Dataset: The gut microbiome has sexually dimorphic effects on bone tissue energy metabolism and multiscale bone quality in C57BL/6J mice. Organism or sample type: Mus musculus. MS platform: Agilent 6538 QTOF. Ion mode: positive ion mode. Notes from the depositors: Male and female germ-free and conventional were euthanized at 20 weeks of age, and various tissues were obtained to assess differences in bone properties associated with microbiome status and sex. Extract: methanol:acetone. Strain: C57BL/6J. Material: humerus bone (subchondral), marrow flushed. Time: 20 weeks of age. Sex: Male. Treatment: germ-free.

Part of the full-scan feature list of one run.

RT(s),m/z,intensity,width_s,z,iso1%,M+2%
183,373.118,2.9e4,16,-,-,-
183,385.171,2.3e4,12,-,-,-
183,472.111,1.7e4,11,-,-,-
183,166.128,1.6e4,16,-,-,-
183,401.148,1.4e4,7,-,-,-
183,569.209,1.2e4,7,-,-,-
183,570.853,1.1e4,7,-,-,-
184,387.133,7.5e4,14,1,21,-
184,476.299,4.3e4,12,1,27,-
184,553.234,4.2e4,14,1,27,-
184,552.302,3.4e4,18,2,53,-
184,456.131,2.2e4,12,-,-,-
184,544.816,1.6e4,19,-,-,-
184,719.330,1.2e4,5,-,-,-
185,371.159,1.3e5,14,1,21,9
185,357.143,5.9e4,14,1,19,-
185,363.155,2.3e4,18,-,-,-
185,539.222,1.7e4,12,-,-,-
185,455.121,1.1e4,5,-,-,-
187,520.315,3.1e5,19,2,53,-
187,517.835,5.5e4,19,2,54,-
187,1033.613,5.1e4,20,1,54,27
187,1017.642,3.8e4,18,1,53,-
187,526.322,1.7e4,5,-,-,-
187,439.141,1.6e4,18,-,-,-
187,359.098,1.6e4,14,-,-,-
188,481.253,7.2e5,12,1,21,4
188,528.302,3.2e5,20,2,53,-
188,536.286,9.7e4,20,2,52,-
188,343.126,3.2e4,15,-,-,-
188,244.072,2.0e4,20,-,-,-
189,497.230,5.6e5,12,1,22,11
191,252.987,1.5e4,7,-,-,-
191,1061.665,1.2e4,15,-,-,-
192,521.252,1.3e4,10,-,-,-
192,606.380,1.2e4,5,-,-,-
195,581.321,6.8e4,14,2,64,-
195,530.287,2.8e4,7,2,66,-
195,573.840,2.4e4,18,-,-,-
195,522.801,1.5e4,14,-,-,-
195,261.128,1.1e4,44,-,-,-
196,589.305,2.9e4,11,2,81,-
196,423.154,1.3e4,14,-,-,-
196,139.910,1.1e4,25,-,-,-
198,407.182,2.9e4,19,-,-,-
198,520.323,2.5e4,11,-,-,-
200,550.318,3.9e5,18,2,59,-
200,542.327,2.8e5,19,2,56,-
200,558.301,1.9e5,16,2,56,-
200,539.852,4.2e4,18,2,58,-
200,547.840,3.0e4,18,-,-,-
200,1077.645,2.8e4,18,1,55,-
202,541.259,4.9e5,14,-,-,-
202,525.277,4.7e5,14,1,26,6
202,560.300,1.5e4,15,-,-,-
202,584.310,1.1e4,10,2,99,-
203,541.251,5.2e5,11,1,25,11
203,205.063,1.1e5,41,-,-,-
203,593.263,1.7e4,10,-,-,-
204,227.048,5.4e4,30,-,-,-
206,552.302,3.5e4,7,2,60,-
206,544.313,3.1e4,19,2,54,-
206,562.368,1.6e4,12,-,-,-
206,560.292,1.4e4,5,-,-,-
206,628.389,1.3e4,16,-,-,-
207,611.323,3.1e4,19,2,67,-
207,595.349,2.9e4,19,2,69,-
207,243.019,1.3e4,22,-,-,-
209,603.335,5.0e4,19,2,65,-
209,565.275,1.5e4,12,-,-,-
210,581.245,1.3e4,7,-,-,-
210,315.156,1.1e4,44,-,-,-
213,625.350,2.8e4,16,2,63,-
213,633.333,2.1e4,10,2,61,-
213,617.366,1.7e4,8,-,-,-
213,467.182,1.6e4,15,-,-,-
214,572.325,3.3e5,15,2,61,-
214,580.315,1.9e5,15,2,57,-
214,561.865,2.8e4,15,-,-,-
214,569.848,2.2e4,16,1,35,-
214,451.212,2.2e4,11,-,-,-
214,242.922,2.0e4,18,-,-,-
215,585.277,3.5e5,10,1,27,12
215,564.341,2.2e5,18,2,59,-
215,574.315,3.1e4,35,2,64,-
215,226.948,2.7e4,20,-,-,-
215,606.320,2.1e4,14,2,65,-
215,598.331,1.8e4,15,2,67,-
215,1121.665,1.7e4,15,1,59,-
215,637.295,1.7e4,10,-,-,-
217,566.325,3.0e4,18,2,66,-
217,381.073,2.0e4,14,-,-,-
217,134.093,1.4e4,91,-,-,-
218,569.309,4.0e5,10,1,26,6
218,122.095,3.5e5,78,-,-,-
218,365.100,9.2e4,10,1,15,-
218,214.136,5.8e4,7,-,-,-
218,108.077,3.3e4,78,-,-,-
218,134.113,2.3e4,113,-,-,-
218,216.918,1.8e4,10,-,-,-
